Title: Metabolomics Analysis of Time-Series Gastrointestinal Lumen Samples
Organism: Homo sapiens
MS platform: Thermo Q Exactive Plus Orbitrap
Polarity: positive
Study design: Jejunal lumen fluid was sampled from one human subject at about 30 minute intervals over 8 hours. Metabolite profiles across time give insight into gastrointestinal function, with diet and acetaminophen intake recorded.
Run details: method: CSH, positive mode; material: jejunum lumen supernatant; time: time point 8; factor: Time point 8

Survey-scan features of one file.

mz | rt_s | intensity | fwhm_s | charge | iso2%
1427.028 | 363 | 9.1e5 | 5 | - | -
170.368 | 363 | 8.8e5 | 4 | - | -
723.514 | 363 | 8.5e5 | 3 | 1 | -
1398.993 | 363 | 8.5e5 | 3 | - | -
1237.971 | 363 | 8.2e5 | 3 | - | -
1429.030 | 363 | 7.8e5 | 4 | - | -
177.130 | 363 | 7.3e5 | 6 | - | -
158.884 | 363 | 6.9e5 | 5 | - | -
187.893 | 363 | 6.7e5 | 4 | - | -
170.373 | 363 | 6.7e5 | 4 | - | -
1236.967 | 363 | 6.2e5 | 2 | - | -
191.397 | 363 | 6.1e5 | 4 | - | -
153.070 | 363 | 5.4e5 | 3 | - | -
149.435 | 363 | 5.3e5 | 3 | - | -
753.425 | 363 | 5.3e5 | 5 | - | -
168.057 | 363 | 5.1e5 | 3 | - | -
750.934 | 363 | 5.0e5 | 3 | - | -
166.363 | 363 | 4.6e5 | 3 | - | -
177.381 | 363 | 4.1e5 | 5 | - | -
648.431 | 363 | 3.4e5 | 3 | - | -
764.960 | 363 | 2.9e5 | 3 | - | -
335.727 | 363 | 2.9e5 | 3 | - | -
335.978 | 363 | 2.9e5 | 3 | - | -
166.367 | 363 | 2.8e5 | 4 | - | -
188.139 | 363 | 2.1e5 | 6 | - | -
191.643 | 363 | 1.9e5 | 4 | - | -
1296.991 | 364 | 1.3e6 | 4 | 1 | -
792.609 | 364 | 7.2e5 | 3 | - | -
635.515 | 364 | 3.6e5 | 5 | - | -
339.291 | 364 | 1.4e6 | 4 | 1 | -
216.095 | 364 | 9.5e5 | 272 | - | -
687.446 | 364 | 8.7e5 | 8 | - | -
663.757 | 364 | 6.5e5 | 3 | - | -
177.376 | 364 | 4.5e5 | 6 | - | -
772.632 | 364 | 4.3e5 | 5 | - | -
858.620 | 364 | 4.3e5 | 4 | - | -
158.887 | 364 | 4.1e5 | 6 | - | -
680.154 | 364 | 3.4e5 | 3 | - | -
1303.955 | 365 | 1.2e6 | 6 | - | -
1428.028 | 365 | 8.3e5 | 4 | - | -
